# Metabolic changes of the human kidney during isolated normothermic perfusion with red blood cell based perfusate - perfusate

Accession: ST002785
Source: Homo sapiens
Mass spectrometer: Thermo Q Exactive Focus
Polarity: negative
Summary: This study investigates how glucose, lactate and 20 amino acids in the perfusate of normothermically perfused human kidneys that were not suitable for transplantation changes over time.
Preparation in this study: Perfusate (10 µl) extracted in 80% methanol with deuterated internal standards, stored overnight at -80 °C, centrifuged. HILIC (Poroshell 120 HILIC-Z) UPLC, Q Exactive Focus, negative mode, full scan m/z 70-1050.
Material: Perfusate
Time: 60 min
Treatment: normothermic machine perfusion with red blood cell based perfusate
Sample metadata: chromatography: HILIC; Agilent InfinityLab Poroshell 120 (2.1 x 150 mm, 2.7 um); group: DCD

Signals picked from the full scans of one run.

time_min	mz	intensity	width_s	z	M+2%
7.95	158.910	3.5e4	16	-	-
7.96	89.002	3.0e4	6	-	-
8.00	114.028	5.6e4	48	-	-
8.00	371.125	5.0e4	10	-	-
8.00	322.083	3.2e4	10	-	-
8.01	124.066	6.2e4	50	-	-
8.01	72.993	4.5e4	54	-	-
8.01	131.010	3.0e4	49	-	-
8.02	120.035	1.2e5	258	-	-
8.02	119.069	3.8e4	11	-	-
8.03	344.135	1.4e5	35	1	-
8.03	125.900	5.1e4	5	-	-
8.04	337.054	3.0e4	28	-	-
8.05	185.094	7.7e4	58	-	-
8.05	224.980	3.0e4	9	-	-
8.05	166.013	1.4e5	14	-	-
8.05	251.999	7.1e4	12	-	-
8.06	125.900	5.6e4	5	-	-
8.07	168.018	1.1e5	12	-	-
8.07	237.061	3.9e4	22	-	-
8.07	189.003	3.7e4	12	-	-
8.07	249.024	4.9e4	12	-	-
8.08	229.144	1.6e5	9	-	-
8.09	347.084	1.1e5	12	-	-
8.09	119.001	3.6e4	8	-	-
8.09	99.009	2.9e4	54	-	-
8.10	123.902	1.6e5	35	-	-
8.10	85.029	1.0e5	70	-	-
8.10	349.099	1.7e5	12	-	-
8.10	147.066	1.6e5	17	-	-
8.10	454.107	3.4e4	10	-	-
8.11	230.017	2.1e5	12	-	-
8.11	206.072	3.8e4	31	-	-
8.11	266.946	7.3e4	11	-	-
8.11	181.136	6.6e4	10	-	-
8.11	125.900	6.0e4	4	-	-
8.12	102.028	4.7e4	50	-	-
8.12	89.047	3.2e4	10	-	-
8.12	156.944	2.9e4	59	-	-
8.12	220.049	2.3e5	30	-	-
8.12	218.103	1.2e5	11	1	-
8.12	181.008	5.7e4	8	-	-
8.12	181.138	5.6e4	7	-	-
8.13	147.946	4.2e4	19	-	-
8.14	118.927	3.8e4	21	-	-
8.15	237.077	9.5e4	20	1	-
8.15	175.025	3.7e4	26	-	-
8.15	117.056	3.8e4	48	-	-
8.16	137.035	8.9e4	118	-	-
8.16	152.996	7.4e4	12	-	-
8.17	255.072	4.2e4	20	-	-
8.17	127.897	3.2e4	10	-	-
8.17	119.000	3.8e4	16	-	-
8.18	89.002	3.1e4	21	-	-
8.19	75.009	1.4e5	25	-	-
8.19	125.900	4.7e4	5	-	-
8.21	203.053	1.5e5	34	-	-
8.21	207.068	1.4e5	32	-	-
8.21	125.900	3.9e4	5	-	-
8.21	270.064	3.1e4	28	-	-
8.22	160.061	8.6e4	16	-	-
8.22	257.088	3.3e4	17	-	-
8.23	287.078	3.1e4	4	-	-
8.24	362.138	4.6e4	28	-	-
8.25	243.097	5.4e4	29	-	-
8.25	138.860	4.8e4	105	-	-
8.26	116.035	6.8e4	15	-	-
8.27	280.997	2.2e5	27	-	-
8.27	328.125	2.0e5	7	1	-
8.27	549.184	5.2e4	22	-	-
8.27	292.115	4.0e4	7	-	-
8.27	263.075	1.4e5	29	-	-
8.27	246.071	1.1e5	25	-	-
8.27	323.096	9.0e4	31	-	-
8.27	326.109	7.8e4	9	-	-
8.28	278.093	9.7e4	31	-	-
8.28	383.117	3.0e4	18	-	-
8.28	229.119	2.1e5	9	-	-
8.28	150.017	3.4e4	9	-	-
8.29	280.092	4.0e4	28	-	-
8.29	129.032	2.9e4	7	-	-
8.30	181.139	6.2e4	3	-	-
8.30	468.158	4.9e4	21	-	-
8.30	221.049	4.3e4	32	-	-
8.30	185.994	4.1e4	6	-	-
8.30	399.127	3.6e4	12	-	-
8.30	363.150	1.7e5	20	-	-
8.30	309.102	1.1e5	7	-	-
8.30	299.007	7.8e4	30	-	-
8.30	306.993	7.6e4	38	-	-
8.30	226.065	3.8e4	14	-	-
8.31	210.038	1.1e5	7	-	-
8.31	227.129	7.3e4	16	-	-
8.31	221.066	4.0e4	31	-	-
8.31	125.900	3.9e4	4	-	-
8.31	281.998	3.0e4	11	-	-
8.31	213.012	4.2e4	8	-	-
8.31	375.168	3.6e4	15	-	-
8.31	239.030	3.4e4	9	-	-
8.32	415.121	7.4e4	8	1	-
8.32	315.143	4.3e4	7	-	-
8.32	332.096	3.0e4	5	-	-
8.33	432.136	4.3e4	32	-	-
8.33	348.104	3.8e4	20	-	-
8.33	227.960	1.3e5	8	-	-
8.33	376.164	1.3e5	37	-	-
8.33	181.005	7.2e4	6	-	-
8.33	119.000	3.8e4	6	-	-
8.33	559.186	3.6e4	14	-	-
8.35	119.069	3.8e4	24	-	-
8.35	286.048	3.3e4	23	-	-
8.36	147.045	4.6e4	16	-	-
8.37	286.047	4.0e4	13	-	-
8.37	232.105	3.1e4	16	-	-
8.37	561.201	3.2e4	14	-	-
8.37	209.064	2.9e4	20	-	-
8.38	71.014	2.2e5	2	-	-
8.38	127.076	1.1e5	8	-	-
8.38	215.129	8.0e4	10	-	-
8.39	310.150	1.1e5	29	-	-
8.39	125.900	4.3e4	7	-	-
8.39	353.145	3.5e4	7	-	-
8.39	312.166	9.8e4	27	-	-
8.39	375.058	6.7e4	19	-	-
8.40	346.150	1.3e5	24	-	-
8.41	71.014	1.8e5	1	-	-
8.41	181.008	5.2e4	7	-	-
8.43	71.014	1.9e5	2	-	-
8.43	367.135	2.5e5	8	1	-
8.43	326.088	1.1e5	8	1	-
8.43	125.900	4.0e4	5	-	-
8.43	267.060	3.4e4	7	-	-
8.44	365.120	1.3e5	10	1	-
8.45	141.067	9.7e4	22	-	-
8.46	218.103	3.4e4	11	-	-
8.46	476.143	3.5e4	25	-	-
8.47	144.066	3.0e4	11	-	-
8.48	284.049	1.4e5	47	-	-
8.48	475.110	3.9e4	8	-	-
8.50	397.133	2.9e4	14	-	-
8.53	181.138	3.0e4	7	-	-
8.54	348.041	3.8e4	26	-	-
8.56	125.900	3.6e4	12	-	-
8.58	119.000	3.6e4	17	-	-
8.60	132.091	2.9e4	16	-	-
8.60	135.895	4.8e4	64	-	-
8.61	212.090	7.5e4	17	-	-
8.61	173.045	4.6e4	13	-	-
8.62	417.173	3.7e4	17	-	-
8.62	305.100	3.4e4	15	-	-
8.63	226.075	4.9e4	16	-	-
8.63	250.068	3.9e4	14	-	-
8.63	180.957	3.7e4	70	-	-
8.63	303.085	3.1e4	20	-	-
8.64	349.074	9.0e4	67	-	-
8.66	187.072	1.8e5	22	1	-
8.66	140.986	8.6e4	24	-	-
8.66	115.921	4.9e4	35	-	-
8.66	125.900	3.4e4	6	-	-
8.66	119.000	3.4e4	7	-	-
8.69	284.982	3.7e4	10	-	-
8.69	270.034	3.0e4	9	-	-
8.70	119.070	3.5e4	16	-	-
8.73	125.900	3.7e4	3	-	-
8.73	119.000	3.4e4	7	-	-
8.75	155.874	3.7e4	58	-	-
8.78	123.027	4.2e4	62	-	-
8.78	196.903	3.1e4	53	-	-
8.79	125.900	3.5e4	6	-	-
8.85	201.113	9.8e4	23	-	-
8.85	140.986	8.5e4	13	-	-
8.85	186.017	3.3e4	24	-	-
8.85	490.169	3.0e4	11	-	-
8.86	255.087	3.0e4	24	-	-
8.87	245.139	3.9e4	26	-	-
8.87	125.900	3.5e4	10	-	-
8.88	204.086	1.6e5	14	-	-
8.89	158.061	3.3e4	14	-	-
8.90	176.983	7.4e4	99	-	-
8.90	214.047	4.7e4	93	-	-
8.91	119.069	3.5e4	12	-	-
8.92	310.114	7.6e4	12	-	-
8.95	308.098	9.7e4	12	-	-
8.95	96.986	5.8e4	11	-	-
8.95	227.961	5.2e4	10	-	-
8.96	140.986	8.5e4	5	-	-
8.96	191.031	3.1e4	10	-	-
8.97	177.096	3.2e4	13	-	-
8.99	140.986	9.5e4	4	-	-
9.00	171.077	4.8e4	29	-	-
9.04	119.001	3.4e4	7	-	-
9.05	125.900	3.3e4	9	-	-
9.07	328.107	3.8e4	14	-	-
9.07	119.069	3.6e4	9	-	-
9.09	154.966	1.9e5	14	-	-
9.11	339.093	3.1e4	19	-	-
9.11	96.986	5.7e4	8	-	-
9.11	190.859	3.5e4	15	-	-
9.16	214.022	5.2e4	59	-	-
9.19	243.135	6.7e4	52	-	-
9.19	306.130	4.6e4	42	-	-
9.22	292.115	1.1e5	31	1	-
9.23	140.986	9.5e4	16	-	-
9.24	402.089	3.8e4	17	-	-
9.28	141.067	3.0e4	17	-	-
9.32	209.041	4.3e4	29	-	-
9.32	119.069	4.1e4	4	-	-
9.32	96.986	5.9e4	8	-	-
9.33	328.124	2.9e4	46	-	-
9.37	218.103	3.1e4	48	-	-
9.39	119.001	3.5e4	2	-	-
9.40	199.098	3.5e4	15	-	-
9.44	467.153	5.6e4	17	1	-
9.45	202.048	3.9e4	16	-	-
9.45	262.070	8.3e4	16	1	-
9.47	265.044	5.2e4	15	-	-
9.47	119.000	4.0e4	5	-	-
9.49	229.119	2.6e5	42	-	-
9.49	276.054	3.2e4	14	-	-
9.50	96.986	4.9e4	20	-	-
9.50	198.075	6.9e4	17	-	-
9.52	131.038	4.0e4	13	-	-
9.52	130.957	3.0e4	76	-	-
9.54	140.986	1.0e5	18	-	-
9.54	411.093	4.1e4	11	-	-
9.55	208.985	2.5e5	13	-	-
9.55	332.084	2.1e5	88	-	-
9.55	306.086	2.9e4	13	-	-
9.56	230.123	3.5e4	29	-	-
9.61	188.101	3.1e4	9	-	-
9.63	119.070	4.0e4	5	-	-
9.65	91.004	4.8e4	50	-	-
9.66	140.986	9.0e4	27	-	-
9.67	196.059	6.2e4	14	-	-
9.67	119.069	3.8e4	2	-	-
9.67	283.078	3.0e4	77	-	-
9.69	140.972	2.9e4	18	-	-
9.70	157.976	4.9e4	68	-	-
9.72	96.986	4.8e4	31	-	-
9.74	142.975	3.0e4	42	-	-
9.76	346.993	2.4e5	15	1	-
9.79	173.957	4.1e4	57	-	-
9.80	158.989	3.5e4	60	-	-
9.81	140.971	3.2e4	17	-	-
9.82	213.013	4.9e4	26	-	-
9.82	153.992	4.4e4	236	-	-
9.83	232.979	7.3e4	95	-	-
9.83	101.981	4.8e4	31	-	-
9.84	145.098	1.3e5	148	-	-
9.84	220.971	6.5e4	84	-	-
9.84	119.947	3.5e4	57	-	-
9.85	119.070	3.8e4	8	-	-
9.85	141.063	3.3e4	8	-	-
9.90	224.096	6.3e4	154	-	-
9.90	332.047	3.5e4	37	-	-
9.91	154.947	5.4e4	45	-	-
9.91	143.991	4.3e4	36	-	-
9.91	429.106	3.0e4	72	-	-
9.91	223.020	1.5e5	41	-	-
9.92	450.085	5.2e4	54	-	-
9.94	181.009	8.8e4	72	-	-
9.98	144.975	3.8e4	33	-	-
9.98	116.035	6.6e4	82	-	-
9.98	119.069	4.5e4	9	-	-
9.98	141.061	3.5e4	10	-	-
9.99	102.056	3.5e4	16	-	-
10.00	135.030	1.3e5	10	-	-
10.02	119.001	4.4e4	7	-	-
10.02	140.973	3.2e4	9	-	-
10.03	105.019	2.5e5	44	-	-
10.05	135.030	1.4e5	4	-	-
10.05	159.078	7.2e4	4	-	-
10.05	119.070	4.5e4	7	-	-
10.05	217.003	1.6e5	58	-	-
10.07	187.072	1.3e5	45	1	-
10.08	135.030	1.3e5	3	-	-
10.08	140.986	4.6e4	2	-	-
10.09	235.974	1.8e5	59	-	-
10.09	201.025	6.9e4	56	-	-
10.10	368.081	1.9e5	118	-	-
10.10	428.103	1.4e5	104	-	-
10.10	392.042	3.2e4	70	-	-
10.11	240.080	6.9e4	17	-	-
10.12	140.986	5.2e4	3	-	-
10.12	326.109	3.5e4	37	-	-
10.14	118.999	4.4e4	9	-	-
10.16	236.971	1.2e5	65	-	-
10.16	122.032	3.1e4	2	-	-
10.21	122.033	3.4e4	3	-	-
10.22	123.989	6.9e4	149	-	-
10.25	171.066	1.9e5	29	-	-
10.25	119.000	4.8e4	5	-	-
10.25	96.986	4.4e4	10	-	-
10.29	154.966	2.4e5	13	-	-
10.29	105.019	2.2e5	3	-	-
10.31	119.000	4.5e4	15	-	-
10.32	158.046	1.4e5	40	-	-
10.36	370.061	8.7e4	67	-	-
10.36	130.051	6.0e4	17	-	-
10.36	140.986	4.9e4	47	-	-
10.36	119.070	4.4e4	11	-	-
10.36	404.105	4.3e4	35	-	-
10.37	98.967	8.5e4	135	-	-
10.37	199.098	3.3e4	16	-	-
10.37	172.061	3.1e4	62	-	-
10.38	96.986	4.4e4	7	-	-
10.38	132.923	6.2e4	14	-	-
10.38	201.113	4.9e4	18	-	-
10.39	135.030	1.8e5	17	-	-
10.39	157.050	1.6e5	94	1	9
10.39	186.077	1.2e5	53	-	-
10.39	151.026	2.2e5	125	1	-
10.39	157.971	3.5e4	20	-	-
10.39	116.921	3.3e4	13	-	-
10.40	158.046	1.6e5	4	1	-
10.40	160.061	7.7e4	97	-	-
10.41	364.019	5.2e4	9	-	-
10.41	244.055	3.9e4	18	-	-
10.41	105.019	2.3e5	31	-	-
10.41	135.030	1.9e5	5	-	-
10.43	170.043	2.1e5	13	-	-
10.43	375.126	1.1e5	12	-	-
10.43	160.081	4.1e4	18	-	-
10.44	89.044	1.8e5	12	-	-
10.44	119.001	4.6e4	6	-	-
10.44	177.077	3.4e4	25	-	-
10.44	203.028	2.2e5	13	-	-
10.44	184.028	8.7e4	12	-	-
10.45	187.965	8.8e4	14	-	-
10.46	149.045	4.8e4	53	-	-
10.46	298.114	5.7e4	14	-	-
10.46	259.091	4.0e4	10	-	-
10.46	308.098	3.3e4	18	-	-
10.46	248.989	3.2e4	59	-	-
10.47	405.136	3.6e4	14	-	-
10.48	174.012	1.9e5	28	-	-
10.48	304.052	9.3e4	14	-	-
10.48	304.078	7.4e4	116	-	-
10.48	122.033	5.2e4	4	-	-
10.49	119.069	4.7e4	7	-	-
10.49	214.039	4.1e4	13	-	-
10.49	249.987	3.1e4	51	-	-
10.50	158.046	1.3e5	3	-	-
10.50	193.035	1.5e5	18	-	-
10.50	96.986	4.1e4	7	-	-
10.51	200.054	7.0e4	13	-	-
10.51	144.030	6.3e4	47	-	-
10.51	191.056	7.1e4	35	-	-
10.51	130.023	4.7e4	24	-	-
10.53	292.016	5.5e4	15	-	-
10.55	119.070	4.4e4	4	-	-
10.56	158.046	1.3e5	19	-	-
10.56	215.040	9.6e4	11	-	-
10.56	271.102	4.5e4	9	-	-
10.56	182.068	3.5e4	51	-	-
10.58	119.000	4.5e4	5	-	-
10.58	152.044	7.0e4	11	-	-
10.58	283.113	5.5e4	7	-	-
10.59	212.066	7.8e4	10	-	-
10.60	417.148	1.0e5	10	1	-
10.60	122.033	4.7e4	5	-	-
10.60	261.134	4.6e4	19	-	-
10.60	218.111	4.6e4	22	-	-
10.60	96.986	4.1e4	2	-	-
10.62	125.900	2.9e4	7	-	-
10.64	119.071	4.2e4	8	-	-
10.65	122.033	4.1e4	3	-	-
10.65	135.030	1.3e5	3	-	-
10.65	143.035	8.0e4	25	-	-
10.65	96.986	4.2e4	5	-	-
10.65	153.032	3.2e4	14	-	-
10.66	208.935	3.7e4	70	-	-
10.69	122.033	4.2e4	3	-	-
10.70	135.030	1.2e5	15	-	-
10.70	201.077	3.9e4	25	-	-
10.71	152.986	3.9e4	18	-	-
10.72	203.056	1.1e5	14	-	-
10.72	173.045	8.0e4	23	-	-
10.72	230.039	6.6e4	6	-	-
10.72	215.092	4.0e4	28	-	-
10.72	436.059	3.2e4	45	-	-
10.73	308.060	6.0e4	56	-	-
10.73	100.985	4.9e4	34	-	-
10.74	189.013	4.8e4	7	-	-
10.74	144.030	4.1e4	8	-	-
10.74	284.919	3.9e4	50	-	-
10.75	188.101	4.8e4	11	-	-
10.75	173.093	4.5e4	31	-	-
10.76	119.001	4.0e4	4	-	-
10.76	122.033	4.0e4	3	-	-
10.76	278.000	3.8e4	6	-	-
10.76	331.063	3.6e4	7	-	-
10.76	119.071	3.4e4	5	-	-
10.76	158.993	3.1e4	29	-	-
10.76	280.104	3.0e4	21	-	-
10.76	555.154	1.0e5	49	1	-
10.76	132.030	4.9e4	9	-	-
10.76	216.024	3.8e4	6	-	-
10.76	250.104	3.8e4	9	-	-
10.76	203.092	3.5e4	20	-	-
